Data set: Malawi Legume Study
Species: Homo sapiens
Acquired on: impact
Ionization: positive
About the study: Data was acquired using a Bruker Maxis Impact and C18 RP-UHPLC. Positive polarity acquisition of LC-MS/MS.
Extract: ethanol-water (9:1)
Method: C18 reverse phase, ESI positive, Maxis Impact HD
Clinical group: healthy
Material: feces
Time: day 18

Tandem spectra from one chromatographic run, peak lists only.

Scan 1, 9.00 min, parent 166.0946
83.061 2
84.045 3
84.064 2
107.058 3
124.086 74
125.087 5
126.062 2
148.086 11
149.088 3
166.097 100

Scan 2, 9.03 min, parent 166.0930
83.062 3
98.063 3
107.054 3
116.963 2
124.087 73
125.073 6
125.087 7
148.087 11
164.099 3
166.097 100

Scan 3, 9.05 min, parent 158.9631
90.977 100
108.976 5
145.966 5
158.963 7

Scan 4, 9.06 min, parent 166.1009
107.048 2
110.079 2
112.041 2
124.087 100
125.035 2
125.075 12
126.132 4
148.010 4
148.085 9
149.083 5

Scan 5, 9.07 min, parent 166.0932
84.052 2
97.078 2
120.076 2
124.087 83
125.069 7
125.087 4
125.109 2
136.098 4
148.084 7
166.097 100

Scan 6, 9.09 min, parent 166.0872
83.063 2
84.043 4
96.081 2
107.060 4
123.091 2
124.086 100
125.075 13
126.068 2
146.070 2
148.086 6

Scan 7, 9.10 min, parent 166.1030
83.062 6
84.043 5
107.058 10
123.097 5
124.087 100
125.083 7
125.111 3
126.076 3
148.086 15
149.086 4

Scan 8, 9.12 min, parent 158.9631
90.976 100
118.055 5
158.962 7

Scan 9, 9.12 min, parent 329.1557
90.977 38
124.087 17
149.059 13
158.963 34
171.103 9
175.003 13
207.125 14
261.176 9
299.146 9
329.161 100

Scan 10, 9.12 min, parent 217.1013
80.949 30
90.975 19
137.093 4
158.070 4
173.987 5
189.127 4
200.116 5
215.093 9
217.105 100

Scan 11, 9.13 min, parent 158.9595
90.976 100
98.096 9
100.073 9
108.989 6
135.980 6

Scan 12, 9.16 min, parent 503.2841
169.035 10
184.885 14
252.869 11
337.102 28
365.129 10
388.849 12
457.284 11
501.332 31
501.373 10
503.285 100

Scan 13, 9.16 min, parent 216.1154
75.057 42
80.904 44
80.949 100
90.977 48
120.063 33
159.089 38
160.088 67
161.092 44
172.050 39
201.082 38

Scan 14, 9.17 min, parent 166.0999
83.065 2
84.046 5
124.053 2
124.087 67
125.079 8
137.979 1
148.086 5
149.086 2
151.010 1
166.097 100

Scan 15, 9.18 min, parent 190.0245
87.979 62
104.051 81
107.059 74
109.075 55
125.069 67
130.024 100
134.072 55
147.062 86
148.085 83
151.111 69

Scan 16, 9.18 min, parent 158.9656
90.976 100
117.961 6
151.992 4

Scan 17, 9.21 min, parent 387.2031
87.975 9
184.887 17
197.083 9
216.929 17
252.876 14
282.921 10
308.078 9
341.190 14
385.261 35
387.199 100

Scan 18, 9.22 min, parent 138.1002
110.074 6
121.045 9
122.081 5
138.102 100

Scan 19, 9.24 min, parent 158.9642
90.954 6
90.976 100
130.063 5
151.056 5
158.964 4

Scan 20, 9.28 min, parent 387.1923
82.947 19
179.069 16
184.887 17
195.968 21
252.867 21
283.150 21
321.071 17
385.113 18
385.184 17
385.261 100

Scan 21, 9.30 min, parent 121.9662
107.069 10
121.966 100

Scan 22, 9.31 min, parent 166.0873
82.025 3
83.059 4
84.045 3
107.060 7
123.087 6
124.054 3
124.086 100
125.084 6
148.090 8
150.064 3

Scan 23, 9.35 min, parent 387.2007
80.948 33
184.891 12
191.013 11
196.155 11
241.008 12
302.995 11
341.193 16
385.173 13
385.293 65
387.201 100

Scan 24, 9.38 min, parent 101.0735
83.082 3
84.047 2
101.071 100

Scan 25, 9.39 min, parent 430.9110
90.978 30
158.963 68
226.953 100
252.870 10
261.068 10
428.232 12
428.310 43
429.154 12
429.286 49
429.319 33

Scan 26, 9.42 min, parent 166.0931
84.046 3
85.040 3
111.081 2
124.087 100
125.082 6
126.092 2
148.088 12
149.062 2
149.075 2
150.069 3

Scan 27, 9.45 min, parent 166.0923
83.060 3
84.044 4
107.060 2
108.041 2
111.093 2
123.072 2
124.087 100
125.088 9
148.087 16
149.074 4

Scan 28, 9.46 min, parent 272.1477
80.947 8
135.001 12
155.139 8
221.043 13
226.127 9
230.140 40
231.140 29
258.153 9
270.273 10
272.150 100

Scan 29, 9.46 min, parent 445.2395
113.097 7
179.069 7
183.068 6
195.970 10
315.105 12
331.947 9
389.177 7
443.225 9
443.333 84
445.239 100

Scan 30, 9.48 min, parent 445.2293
80.948 5
123.042 8
179.070 5
350.173 5
371.163 7
399.230 17
443.212 7
443.267 7
443.337 57
445.236 100

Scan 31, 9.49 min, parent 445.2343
95.046 7
195.972 8
259.032 9
351.371 6
389.162 11
443.195 5
443.230 9
443.301 12
443.335 30
445.236 100

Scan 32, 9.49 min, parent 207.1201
124.088 18
136.084 8
137.106 6
149.093 9
150.065 7
165.114 37
166.099 11
166.120 7
191.119 6
207.124 100

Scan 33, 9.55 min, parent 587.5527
90.979 6
212.103 7
216.924 9
337.109 7
418.251 7
494.902 16
584.055 15
584.414 9
584.721 19
587.547 100

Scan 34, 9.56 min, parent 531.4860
90.978 13
158.964 21
195.970 7
216.929 6
226.952 70
235.964 7
263.958 7
316.973 7
529.412 8
531.489 100

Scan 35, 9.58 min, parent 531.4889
90.974 3
158.956 2
226.951 19
235.961 5
331.941 3
515.658 3
529.418 2
529.454 3
529.541 3
531.489 100

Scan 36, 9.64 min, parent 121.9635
98.949 5
121.966 100

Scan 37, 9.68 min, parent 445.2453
140.043 12
168.043 16
195.970 14
226.951 13
263.955 27
331.948 32
399.242 16
443.220 27
443.283 31
443.333 100

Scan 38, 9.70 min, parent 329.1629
90.975 100
105.002 24
137.058 23
158.952 35
172.987 25
207.125 34
255.113 28
258.996 18
293.162 21
327.349 29

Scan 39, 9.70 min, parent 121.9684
83.064 8
121.965 100

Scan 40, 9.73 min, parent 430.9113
90.977 32
158.960 24
191.886 9
226.953 100
228.967 10
235.973 11
348.990 11
428.304 17
429.288 38
429.317 33

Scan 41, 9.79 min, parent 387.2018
148.012 8
169.030 16
190.940 9
191.017 23
256.132 10
261.107 10
341.199 9
385.258 32
385.289 29
387.198 100

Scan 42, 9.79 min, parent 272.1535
135.005 23
149.090 9
186.105 8
213.003 9
230.139 47
231.072 8
231.125 18
231.144 15
270.282 27
272.151 100

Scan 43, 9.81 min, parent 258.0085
87.980 13
90.977 100
104.009 22
109.074 8
120.985 10
190.018 16
191.015 13
195.105 9
213.010 10
240.165 10

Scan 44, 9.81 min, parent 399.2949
101.073 47
137.059 48
147.016 100
211.096 94
226.886 45
278.225 44
309.116 45
397.196 58
397.231 66
397.300 71

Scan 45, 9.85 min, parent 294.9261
87.977 10
90.977 100
110.904 8
158.964 68
172.085 9
221.113 17
226.953 86
233.032 13
235.129 10
293.176 17

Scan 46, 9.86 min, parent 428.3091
87.045 10
90.977 61
158.963 56
169.047 12
226.923 16
226.951 100
233.028 11
233.082 12
293.912 11
361.020 16

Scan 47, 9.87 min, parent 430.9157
87.974 13
90.976 39
158.962 42
183.078 11
189.026 10
191.016 11
226.951 100
227.956 10
428.319 35
429.283 44

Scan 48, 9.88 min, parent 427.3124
90.976 29
147.016 8
158.971 7
208.043 10
220.947 8
226.951 10
344.294 8
425.205 18
425.245 9
427.307 100

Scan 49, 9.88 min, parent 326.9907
90.976 100
149.013 10
158.962 66
188.909 10
190.967 18
191.017 23
261.074 12
286.990 10
325.155 11
325.195 10

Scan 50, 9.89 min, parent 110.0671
100.949 4
106.016 7
110.071 100

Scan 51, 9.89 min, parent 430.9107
90.977 43
101.079 11
128.952 11
158.967 43
226.950 100
362.925 15
365.135 12
428.304 17
429.210 15
429.283 53

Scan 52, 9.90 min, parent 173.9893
132.086 100
135.058 83
148.083 79
158.070 79

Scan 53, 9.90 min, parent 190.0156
87.020 10
87.977 19
104.008 100
104.044 8
105.003 18
122.016 13
125.071 13
133.982 11
147.015 17
149.081 11

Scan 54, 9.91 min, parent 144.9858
85.037 3
103.955 2
121.966 100
122.025 1
122.973 2
123.966 3
131.962 26

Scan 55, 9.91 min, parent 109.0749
108.075 5
109.077 100

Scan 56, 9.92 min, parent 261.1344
90.975 100
92.879 43
108.986 43
126.027 86
149.063 37
156.017 47
158.967 97
159.122 36
162.124 32
178.100 41

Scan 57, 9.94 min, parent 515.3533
152.965 8
226.950 18
253.138 7
294.951 8
331.950 12
332.948 7
387.981 8
399.935 9
445.360 9
515.357 100

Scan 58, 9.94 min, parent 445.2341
158.965 5
195.983 7
216.922 6
226.949 6
263.957 8
331.946 6
353.255 5
443.288 6
443.333 23
445.240 100

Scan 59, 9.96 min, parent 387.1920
82.945 5
184.887 6
191.017 6
218.911 6
252.875 5
341.194 5
385.222 9
385.254 18
385.295 11
387.198 100

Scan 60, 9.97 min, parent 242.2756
90.976 50
110.072 60
158.970 55
159.098 100
171.103 58
196.972 75
201.120 80
203.101 55
208.079 65
225.143 63

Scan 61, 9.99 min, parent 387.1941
169.034 10
177.074 5
190.021 7
191.018 7
238.956 7
261.068 5
341.194 11
385.255 34
385.296 16
387.200 100

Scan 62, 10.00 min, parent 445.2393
195.971 8
226.953 7
233.029 5
308.961 7
331.946 5
399.240 13
443.223 5
443.257 9
443.336 38
445.238 100

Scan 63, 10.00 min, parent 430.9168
90.975 30
158.962 20
226.950 100
296.907 12
315.957 12
363.024 11
395.274 10
428.303 42
429.280 48
429.363 11

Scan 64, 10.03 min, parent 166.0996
83.059 3
84.043 3
85.034 3
107.062 4
123.092 4
124.087 75
125.082 6
148.089 5
148.111 3
166.097 100

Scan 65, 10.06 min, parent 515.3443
101.079 54
195.099 55
195.973 66
200.100 66
206.879 55
226.948 96
263.951 54
331.939 100
382.184 54
497.094 55

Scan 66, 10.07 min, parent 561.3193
107.962 7
157.102 6
190.013 7
226.947 14
515.322 8
547.940 6
559.388 60
559.449 7
559.516 60
561.327 100

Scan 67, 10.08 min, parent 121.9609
121.966 100
121.995 8
122.071 25
122.096 36

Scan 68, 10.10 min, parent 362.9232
90.977 77
126.025 15
158.963 100
213.051 9
226.947 95
243.112 11
316.785 10
321.208 12
361.211 9
361.270 17

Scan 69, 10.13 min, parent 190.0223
87.978 43
104.007 100
122.019 25
125.073 11
147.014 16
147.093 12
148.017 15
149.071 14
150.106 12
190.022 14

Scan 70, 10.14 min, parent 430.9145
90.977 27
158.964 13
226.950 100
294.954 5
365.142 7
413.231 5
428.303 9
429.225 6
429.283 24
429.324 13

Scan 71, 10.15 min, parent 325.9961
90.976 65
136.062 9
144.073 9
148.011 11
155.968 10
158.964 100
165.068 12
179.064 9
191.010 15
312.221 9

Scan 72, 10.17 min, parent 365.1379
90.976 8
126.027 1
158.964 10
226.950 9
243.099 1
249.113 1
319.119 1
363.193 1
363.241 1
365.135 100

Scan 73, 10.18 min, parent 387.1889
90.975 32
101.070 28
120.977 23
169.034 100
195.963 27
207.084 23
341.190 26
385.181 36
385.246 78
385.296 39

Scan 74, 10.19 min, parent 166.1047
81.040 4
83.060 5
84.055 4
107.066 4
123.026 4
124.086 100
125.079 5
126.070 3
148.087 9
149.085 4

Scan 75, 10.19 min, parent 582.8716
195.973 46
226.948 23
263.957 44
300.991 21
311.142 21
331.950 24
494.904 22
581.284 37
581.321 22
582.872 100

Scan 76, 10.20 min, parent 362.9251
90.976 15
158.964 50
163.076 7
191.003 6
225.072 6
226.951 100
231.938 8
310.750 6
361.148 31
361.181 14

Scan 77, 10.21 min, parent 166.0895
81.045 4
83.066 7
84.043 12
107.068 4
124.087 100
125.077 12
126.081 4
139.086 3
148.091 5
151.091 4

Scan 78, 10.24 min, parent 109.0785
108.079 14
109.054 4
109.076 100

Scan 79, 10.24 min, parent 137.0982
120.042 100
121.040 79
124.080 79

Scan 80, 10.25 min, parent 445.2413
101.073 7
170.029 8
195.969 6
226.952 7
233.034 7
315.098 5
443.228 10
443.252 10
443.333 33
445.238 100

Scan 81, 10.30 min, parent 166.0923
81.045 5
84.042 6
108.041 2
124.086 100
125.067 7
125.095 3
126.036 2
126.088 4
148.087 7
149.058 2

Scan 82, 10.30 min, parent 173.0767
130.058 23
150.058 4
173.079 100

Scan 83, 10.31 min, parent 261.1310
90.977 12
105.002 5
126.029 14
158.965 9
171.078 5
179.139 4
207.129 4
219.165 4
220.189 5
261.129 100

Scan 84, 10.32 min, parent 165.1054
83.066 4
95.950 3
107.054 5
124.086 100
125.070 6
125.086 5
136.050 3
147.092 3
148.088 6
150.067 3

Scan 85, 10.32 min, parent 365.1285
80.944 11
90.976 42
158.964 100
183.053 11
226.950 76
227.038 12
233.025 11
235.088 14
363.166 16
363.207 13

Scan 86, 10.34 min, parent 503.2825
130.969 6
226.041 7
235.097 6
281.010 8
353.191 9
457.276 15
458.274 10
501.268 8
501.329 12
503.282 100

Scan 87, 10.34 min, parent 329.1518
90.978 16
104.997 6
122.094 6
175.070 5
183.063 9
191.021 7
207.127 6
229.084 7
282.237 6
329.156 100

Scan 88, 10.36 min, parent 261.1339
87.976 73
90.980 90
126.040 71
132.980 59
148.008 59
173.989 59
201.082 100
204.975 41
220.127 71

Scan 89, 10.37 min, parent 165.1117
83.061 6
123.088 8
123.973 5
124.037 4
124.087 100
125.069 5
125.088 4
148.034 9
148.085 10
165.113 80

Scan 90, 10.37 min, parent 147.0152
79.054 2
104.044 4
105.956 2
121.967 6
122.965 7
123.916 3
123.964 100
124.959 1
125.973 3
133.958 12

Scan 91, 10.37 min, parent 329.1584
105.005 7
137.057 6
148.085 6
149.063 11
158.963 11
191.021 10
207.123 7
283.157 8
327.391 7
329.157 100

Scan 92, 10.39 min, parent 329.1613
90.979 12
149.056 7
152.970 7
156.012 6
195.970 6
239.093 8
262.136 8
283.147 13
326.239 7
329.157 100

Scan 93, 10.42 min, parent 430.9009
87.978 10
90.978 31
158.965 36
226.950 100
295.819 7
365.143 9
428.221 7
428.307 13
429.178 7
429.284 24

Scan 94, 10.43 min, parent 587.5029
124.090 9
191.016 9
197.117 9
213.978 10
226.948 10
235.965 9
368.953 20
494.908 14
585.283 10
587.507 100

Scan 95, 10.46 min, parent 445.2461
195.965 18
226.955 29
259.039 17
315.103 20
331.941 31
333.109 24
341.194 30
389.166 28
399.228 33
443.335 100

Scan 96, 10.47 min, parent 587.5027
90.975 8
195.974 17
263.959 12
358.091 6
362.187 6
494.895 9
539.976 7
585.287 8
585.383 10
587.507 100

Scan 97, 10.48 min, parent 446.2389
149.187 14
179.067 25
195.969 28
226.947 21
243.111 15
331.941 19
399.238 21
443.293 18
443.331 100
444.336 34

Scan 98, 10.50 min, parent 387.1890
148.010 33
168.040 35
169.029 54
191.018 39
223.087 27
251.010 24
318.012 23
385.129 26
385.185 49
385.257 100

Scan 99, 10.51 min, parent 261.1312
90.978 13
126.022 10
143.076 5
158.966 6
161.093 5
176.006 5
180.083 8
195.932 5
220.181 4
261.131 100
